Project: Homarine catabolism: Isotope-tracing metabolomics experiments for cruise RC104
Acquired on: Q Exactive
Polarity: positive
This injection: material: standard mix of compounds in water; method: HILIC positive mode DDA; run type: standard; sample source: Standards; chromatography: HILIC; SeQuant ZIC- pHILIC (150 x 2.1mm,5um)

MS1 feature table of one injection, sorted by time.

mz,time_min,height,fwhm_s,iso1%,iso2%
179.064,16.29,8.3e3,22,-,-
199.169,16.29,8.2e3,41,-,-
140.017,16.29,7.9e3,17,-,-
194.077,16.29,7.3e3,13,-,-
113.071,16.29,6.9e3,6,-,-
560.915,16.29,6.7e3,11,-,-
396.394,16.31,1.2e4,232,-,-
105.070,16.31,8.6e3,24,-,-
454.975,16.31,7.7e3,13,-,-
226.034,16.34,1.3e4,117,-,-
175.123,16.34,1.1e4,32,-,-
101.053,16.34,1.1e4,6,-,-
128.071,16.34,1.0e4,11,-,-
280.002,16.34,9.1e3,32,-,-
146.118,16.34,9.1e3,45,-,-
224.055,16.34,8.3e3,11,-,-
74.034,16.34,8.1e3,15,-,-
199.013,16.34,8.0e3,11,-,-
123.016,16.36,1.3e4,14,-,-
159.061,16.36,1.2e4,121,-,-
200.034,16.36,8.7e3,10,-,-
413.996,16.36,8.1e3,11,-,-
186.185,16.36,7.4e3,12,-,-
198.128,16.36,7.2e3,13,-,-
154.005,16.38,1.1e4,28,-,-
77.039,16.38,1.0e4,22,-,-
95.086,16.38,1.0e4,21,-,-
122.969,16.38,8.4e3,28,-,-
109.101,16.38,7.7e3,30,-,-
73.078,16.38,7.4e3,10,-,-
120.033,16.41,9.8e3,32,-,-
230.084,16.41,9.2e3,12,-,-
257.153,16.41,9.2e3,48,-,-
525.893,16.41,8.1e3,20,-,-
115.095,16.43,1.2e4,21,-,-
208.073,16.43,1.1e4,52,-,-
426.948,16.43,8.2e3,25,-,-
628.907,16.43,7.9e3,15,-,-
468.905,16.43,6.9e3,18,-,-
315.999,16.45,1.5e4,28,-,-
524.896,16.45,1.1e4,67,-,-
147.008,16.45,1.1e4,53,-,-
152.128,16.45,9.9e3,33,-,-
227.062,16.45,9.6e3,14,-,-
289.984,16.45,8.8e3,22,-,-
109.076,16.45,8.3e3,11,-,-
112.100,16.45,8.1e3,7,-,-
269.974,16.45,7.6e3,15,-,-
303.959,16.45,7.5e3,26,-,-
243.016,16.47,1.3e4,37,-,-
454.960,16.47,1.1e4,18,-,-
170.027,16.47,8.0e3,23,-,-
415.981,16.50,1.2e4,21,-,-
225.984,16.50,1.0e4,22,-,-
374.962,16.50,9.4e3,25,-,-
749.828,16.50,7.3e3,12,-,-
153.050,16.52,1.2e4,15,-,-
118.123,16.52,1.1e4,27,-,-
141.022,16.52,1.0e4,28,-,-
353.981,16.52,9.6e3,26,-,-
254.965,16.52,7.5e3,19,-,-
300.965,16.54,1.0e4,52,-,-
313.143,16.56,1.9e4,20,-,-
142.048,16.56,1.7e4,28,-,-
123.066,16.56,1.1e4,12,-,-
280.999,16.56,1.1e4,68,-,-
113.071,16.56,7.5e3,7,-,-
142.123,16.58,1.0e4,40,-,-
470.938,16.58,8.1e3,9,-,-
185.058,16.58,7.2e3,12,-,-
103.551,16.61,1.2e4,26,-,-
144.031,16.61,1.1e4,13,-,-
165.030,16.61,1.1e4,33,-,-
104.908,16.61,1.0e4,102,-,-
114.956,16.61,9.3e3,8,-,-
519.889,16.61,9.0e3,16,-,-
229.199,16.61,9.0e3,68,-,-
319.114,16.63,1.6e4,43,-,-
172.152,16.63,1.0e4,77,-,-
434.929,16.63,8.2e3,17,-,-
105.070,16.63,7.6e3,11,-,-
119.036,16.63,7.3e3,32,-,-
158.096,16.63,6.8e3,8,-,-
112.051,16.65,1.1e4,23,-,-
512.895,16.65,9.2e3,53,-,-
413.949,16.65,8.2e3,8,-,-
626.909,16.65,7.6e3,12,-,-
169.047,16.68,1.3e4,68,-,-
329.979,16.68,1.1e4,20,-,-
256.263,16.68,9.1e3,34,-,-
102.536,16.70,3.0e4,45,-,-
663.861,16.70,1.1e4,155,-,-
247.983,16.70,1.1e4,61,-,-
392.287,16.70,7.6e3,12,-,-
223.050,16.72,2.3e4,24,-,-
215.088,16.72,2.0e4,17,-,-
105.104,16.72,1.7e4,19,-,-
500.948,16.72,1.2e4,19,-,-
101.035,16.72,1.1e4,11,-,-
375.116,16.72,9.9e3,34,-,-
